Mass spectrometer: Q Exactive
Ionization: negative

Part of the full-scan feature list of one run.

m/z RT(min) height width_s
217.036 8.46 4.0e5 10
246.058 8.46 3.8e5 7
112.986 8.46 2.1e5 21
318.084 8.46 1.4e5 4
250.029 8.46 1.3e5 3
357.031 8.46 1.2e5 4
493.063 8.46 1.0e5 4
181.995 8.49 5.2e5 13
152.996 8.49 4.7e5 12
216.994 8.49 4.7e5 12
202.973 8.49 4.5e5 13
299.022 8.49 1.8e5 11
312.011 8.49 1.6e5 10
315.034 8.49 1.4e5 4
293.176 8.49 1.0e5 4
284.060 8.49 1.0e5 4
402.109 8.49 1.0e5 4
327.017 8.49 9.4e4 4
345.028 8.51 3.1e5 8
371.048 8.51 1.7e5 19
269.880 8.51 1.4e5 10
291.051 8.51 4.9e4 10
358.041 8.51 4.2e4 10
344.032 8.51 4.0e4 12
83.014 8.51 3.9e5 28
320.063 8.51 2.5e5 14
224.941 8.51 2.0e5 3
363.038 8.51 1.6e5 9
390.037 8.51 1.2e5 7
342.045 8.51 1.2e5 4
358.017 8.51 1.1e5 9
396.080 8.51 1.0e5 4
323.080 8.51 1.0e5 4
398.059 8.51 9.7e4 4
297.024 8.53 4.8e4 13
319.068 8.54 1.5e5 10
423.041 8.54 1.4e5 4
405.030 8.54 1.3e5 6
245.078 8.54 1.2e5 7
374.055 8.54 8.1e4 7
435.060 8.56 3.8e4 9
293.041 8.56 4.7e5 8
196.986 8.56 4.5e5 10
148.022 8.56 4.1e5 12
160.842 8.56 4.1e5 4
244.023 8.56 3.8e5 3
228.010 8.56 3.5e5 6
322.047 8.56 3.2e5 11
366.069 8.56 1.8e5 6
317.016 8.56 1.7e5 15
279.174 8.56 1.7e5 3
271.876 8.56 1.6e5 6
367.016 8.56 1.4e5 7
336.058 8.56 1.3e5 10
222.992 8.56 1.2e5 4
297.875 8.56 1.1e5 4
247.046 8.56 1.1e5 4
359.024 8.56 1.1e5 9
298.027 8.56 1.1e5 4
306.019 8.56 8.3e4 4
391.033 8.58 3.7e5 16
318.048 8.58 1.3e5 7
441.035 8.59 4.7e5 7
86.001 8.59 3.1e5 15
179.020 8.59 3.0e5 27
317.068 8.59 2.7e5 17
441.049 8.59 1.1e5 6
279.029 8.59 1.1e5 15
227.016 8.59 1.1e5 4
316.061 8.59 1.0e5 7
285.025 8.59 9.9e4 4
247.029 8.59 9.6e4 12
322.059 8.59 7.2e4 9
310.050 8.61 4.8e5 24
114.020 8.61 3.2e5 43
215.033 8.61 1.6e5 9
335.027 8.61 1.4e5 15
594.114 8.61 1.3e5 12
112.999 8.61 1.3e5 9
229.000 8.61 1.2e5 4
246.020 8.61 1.2e5 4
469.030 8.61 1.2e5 4
429.075 8.61 1.1e5 4
392.037 8.61 7.8e4 7
118.051 8.64 5.1e5 13
307.032 8.64 2.8e5 9
278.928 8.64 2.4e5 7
279.183 8.64 1.5e5 3
321.028 8.64 1.4e5 7
254.970 8.64 9.8e4 4
487.041 8.64 8.3e4 4
329.014 8.64 8.1e4 4
227.202 8.64 8.1e4 4
284.059 8.64 7.9e4 4
315.020 8.64 7.3e4 4
389.057 8.64 7.1e4 7
315.058 8.66 4.9e5 14
279.177 8.66 2.8e5 12
295.013 8.66 2.7e5 13
343.053 8.66 1.8e5 14
297.047 8.66 1.8e5 13
229.997 8.66 1.3e5 12
411.090 8.66 1.3e5 4
231.051 8.66 1.2e5 12
359.072 8.66 1.1e5 10
364.107 8.66 7.9e4 15
323.080 8.66 7.8e4 4
343.031 8.66 7.8e4 4
230.031 8.66 7.4e4 7
279.004 8.66 6.9e4 7
326.073 8.66 6.8e4 4
281.176 8.66 6.6e4 4
278.920 8.66 6.3e4 7
319.100 8.66 6.0e4 16
135.039 8.69 4.7e5 7
123.062 8.69 3.3e5 9
279.079 8.69 1.5e5 4
138.020 8.69 1.3e5 21
438.053 8.69 1.1e5 12
439.090 8.69 1.0e5 19
324.066 8.69 1.0e5 12
244.986 8.69 8.6e4 4
362.043 8.69 8.3e4 4
279.092 8.69 8.1e4 4
420.129 8.69 7.9e4 9
346.119 8.69 7.7e4 6
278.180 8.69 7.7e4 6
277.937 8.69 7.4e4 6
364.052 8.69 6.8e4 4
387.067 8.69 6.5e4 4
337.089 8.69 6.4e4 7
243.053 8.69 6.1e4 4
292.073 8.70 3.3e5 14
278.933 8.70 2.6e5 4
279.074 8.70 2.4e5 10
110.025 8.71 4.7e5 47
279.041 8.71 4.2e5 12
154.062 8.71 3.6e5 21
242.081 8.71 3.2e5 12
344.079 8.71 2.1e5 10
138.038 8.71 1.9e5 9
341.020 8.71 1.5e5 12
431.051 8.71 1.5e5 8
323.009 8.71 1.5e5 12
448.123 8.71 1.4e5 13
256.096 8.71 1.4e5 13
278.042 8.71 1.4e5 6
84.009 8.71 1.3e5 7
402.119 8.71 1.3e5 15
393.080 8.71 1.2e5 9
318.084 8.71 1.1e5 4
229.000 8.71 1.1e5 4
316.118 8.71 8.8e4 7
227.202 8.71 8.4e4 4
309.024 8.71 7.9e4 4
310.079 8.71 6.7e4 7
353.038 8.71 5.9e4 9
299.063 8.71 5.9e4 4
259.047 8.71 4.9e4 4
141.031 8.73 4.8e5 12
293.050 8.73 3.0e5 10
135.014 8.73 2.3e5 10
148.022 8.73 1.2e5 6
129.031 8.73 1.2e5 24
349.040 8.73 1.2e5 9
357.032 8.73 9.3e4 15
276.045 8.73 8.7e4 4
401.110 8.73 8.0e4 6
173.070 8.73 7.4e4 12
222.992 8.73 7.3e4 4
365.085 8.73 5.6e4 6
230.987 8.73 5.2e4 7
394.977 8.73 4.9e4 3
294.070 8.75 1.2e5 12
392.134 8.76 3.3e5 9
166.055 8.76 2.8e5 30
391.002 8.76 2.8e5 15
88.041 8.76 2.2e5 18
154.015 8.76 2.1e5 31
239.004 8.76 1.6e5 19
98.025 8.76 1.6e5 27
466.134 8.76 1.3e5 8
440.153 8.76 1.3e5 14
157.051 8.76 1.0e5 7
278.073 8.76 1.0e5 13
351.004 8.76 7.4e4 9
277.934 8.76 6.9e4 4
415.062 8.76 4.7e4 6
238.979 8.78 1.9e5 3
197.023 8.78 1.5e5 10
72.993 8.78 1.5e5 10
422.144 8.78 8.4e4 7
274.058 8.78 7.8e4 9
244.047 8.78 6.5e4 18
302.052 8.78 6.2e4 4
243.085 8.78 4.8e4 6
323.063 8.81 3.8e5 30
308.099 8.81 2.9e5 17
341.073 8.81 1.8e5 12
116.035 8.81 1.6e5 22
160.025 8.81 1.3e5 18
279.178 8.81 1.1e5 5
162.013 8.81 1.0e5 19
291.084 8.81 1.0e5 6
367.070 8.81 9.9e4 21
237.125 8.81 8.6e4 9
131.055 8.81 8.2e4 6
111.020 8.81 7.7e4 18
287.039 8.81 7.1e4 17
277.145 8.81 6.9e4 6
237.062 8.81 6.1e4 4
384.080 8.81 6.0e4 4
276.074 8.81 5.9e4 4
373.062 8.81 5.4e4 3
350.043 8.81 5.2e4 15
408.097 8.81 4.9e4 19
231.063 8.81 4.6e4 4
374.091 8.81 4.4e4 4
378.087 8.81 4.3e4 4
440.074 8.81 4.2e4 4
238.008 8.81 3.9e4 7
134.990 8.83 3.4e5 6
177.041 8.83 1.7e5 24
145.051 8.83 9.7e4 16
294.084 8.83 5.8e4 13
259.046 8.83 4.7e4 13
233.031 8.85 1.8e5 19
338.079 8.86 5.1e5 11
369.086 8.86 3.5e5 7
337.058 8.86 3.2e5 12
135.073 8.86 2.4e5 6
157.124 8.86 2.2e5 31
92.048 8.86 2.1e5 15
343.035 8.86 1.5e5 5
283.265 8.86 1.4e5 7
215.033 8.86 1.2e5 15
375.087 8.86 9.4e4 12
369.014 8.86 9.0e4 18
118.015 8.86 8.7e4 13
115.077 8.86 8.3e4 12
353.072 8.86 8.2e4 16
185.112 8.86 7.0e4 15
229.036 8.86 6.6e4 6
325.024 8.86 6.0e4 7
585.171 8.86 5.8e4 6
351.022 8.86 5.7e4 4
277.038 8.86 5.4e4 4
335.062 8.86 5.3e4 15
333.063 8.86 5.3e4 19
173.082 8.86 5.1e4 6
296.016 8.86 4.9e4 4
421.013 8.86 4.7e4 7
302.052 8.86 4.6e4 4
393.050 8.86 4.5e4 7
444.975 8.86 4.2e4 3
379.090 8.86 4.0e4 6
234.062 8.86 4.0e4 4
377.054 8.86 4.0e4 6
391.090 8.86 3.7e4 6
387.079 8.86 3.7e4 10
422.063 8.86 3.7e4 6
148.022 8.88 1.3e5 12
88.988 8.88 1.3e5 19
143.035 8.88 1.1e5 22
96.978 8.88 1.1e5 19
381.049 8.88 1.1e5 19
171.103 8.88 7.6e4 15
269.015 8.88 6.2e4 12
250.146 8.88 4.8e4 4
379.102 8.88 4.3e4 10
313.016 8.88 4.1e4 6
342.046 8.88 3.9e4 3
446.992 8.88 3.8e4 4
501.052 8.88 3.8e4 4
348.075 8.91 1.9e5 12
145.032 8.91 1.5e5 6
135.945 8.91 1.1e5 10
217.036 8.91 1.0e5 7
368.089 8.91 9.7e4 9
157.088 8.91 7.1e4 12
336.062 8.91 6.7e4 12
126.020 8.91 6.1e4 6
413.075 8.91 5.8e4 16
237.004 8.91 4.9e4 7
244.986 8.91 4.3e4 7
664.121 8.93 4.4e5 13
333.045 8.93 1.0e5 21
378.099 8.93 2.1e5 11
357.068 8.93 1.5e5 15
345.028 8.93 1.4e5 16
130.999 8.93 1.3e5 24
222.992 8.93 1.3e5 10
202.973 8.93 1.2e5 13
95.980 8.93 1.2e5 22
216.994 8.93 1.2e5 13
380.065 8.93 1.2e5 10
123.062 8.93 1.0e5 13
359.024 8.93 9.3e4 6
114.056 8.93 8.1e4 10
181.995 8.93 8.0e4 12
379.051 8.93 6.3e4 6
256.237 8.93 4.8e4 35
331.080 8.93 4.5e4 4
261.026 8.93 4.4e4 4
123.902 8.93 4.4e4 6
438.095 8.93 4.1e4 4
262.065 8.93 4.0e4 7
299.022 8.93 4.0e4 10
402.108 8.93 3.9e4 4
454.101 8.93 3.9e4 7
331.556 8.93 3.8e4 10
383.065 8.95 4.2e5 13
319.032 8.95 2.8e5 13
419.068 8.95 1.1e5 17
304.068 8.96 2.6e5 31
364.058 8.96 2.0e5 13
367.016 8.96 1.6e5 9
382.081 8.96 1.5e5 10
409.080 8.96 1.1e5 12
91.022 8.96 9.7e4 18
179.057 8.96 8.5e4 12
227.202 8.96 7.2e4 19
246.020 8.96 4.4e4 10
344.032 8.96 4.4e4 12
242.177 8.96 3.9e4 9
351.074 8.98 1.6e5 12
118.051 8.98 1.5e5 10
423.040 8.98 1.3e5 9
381.085 8.98 9.2e4 13
233.067 8.98 8.4e4 25
379.034 8.98 7.9e4 12
229.000 8.98 7.4e4 13
366.058 8.98 7.3e4 15
405.030 8.98 7.0e4 16
297.024 8.98 6.6e4 10
487.095 8.98 4.7e4 15
241.218 8.98 4.3e4 10
391.014 8.98 3.8e4 6
401.058 9.00 2.8e5 15
247.046 9.00 7.5e4 19
227.016 9.00 4.6e4 9
384.068 9.00 4.1e4 15
383.048 9.01 4.7e5 10
352.070 9.01 3.4e5 15
172.026 9.01 1.8e5 25
435.079 9.01 1.6e5 19
171.139 9.01 1.0e5 21
235.046 9.01 9.7e4 16
381.032 9.01 8.9e4 9
364.070 9.01 7.6e4 14
161.046 9.01 7.5e4 9
425.087 9.01 5.9e4 13
294.994 9.01 5.2e4 7
332.044 9.01 5.1e4 9
440.073 9.01 5.0e4 4
361.040 9.01 4.8e4 15
231.052 9.01 4.7e4 7
357.058 9.01 4.6e4 3
344.044 9.01 4.2e4 7
395.048 9.01 3.9e4 6
334.059 9.03 1.5e5 10
130.015 9.03 4.9e5 41
88.004 9.03 4.0e5 7
408.060 9.03 3.4e5 13
197.808 9.03 2.3e5 13
409.044 9.03 1.9e5 13
203.020 9.03 1.8e5 9
195.811 9.03 1.8e5 10
244.023 9.03 1.4e5 6
335.027 9.03 1.3e5 6
191.039 9.03 8.2e4 9
162.041 9.03 8.2e4 9
339.048 9.03 7.3e4 10
427.055 9.03 6.8e4 18
293.041 9.03 5.8e4 13
406.045 9.03 5.4e4 12
397.044 9.03 5.1e4 10
377.073 9.03 4.6e4 4
380.049 9.03 4.4e4 16
229.036 9.03 3.9e4 10
343.029 9.05 5.7e4 7
145.021 9.06 4.4e5 6
148.034 9.06 3.4e5 27
212.021 9.06 2.1e5 12
127.999 9.06 1.6e5 18
389.054 9.06 1.5e5 19
205.036 9.06 1.3e5 6
209.990 9.06 1.3e5 9
363.057 9.06 1.2e5 6
327.034 9.06 1.2e5 8
100.012 9.06 1.2e5 15
397.026 9.06 1.2e5 3
86.000 9.06 1.1e5 6
441.090 9.06 9.4e4 7
80.965 9.06 9.3e4 16
132.868 9.06 8.2e4 6
137.025 9.06 7.7e4 6
448.079 9.06 6.9e4 9
373.058 9.06 6.1e4 9
576.033 9.06 5.2e4 6
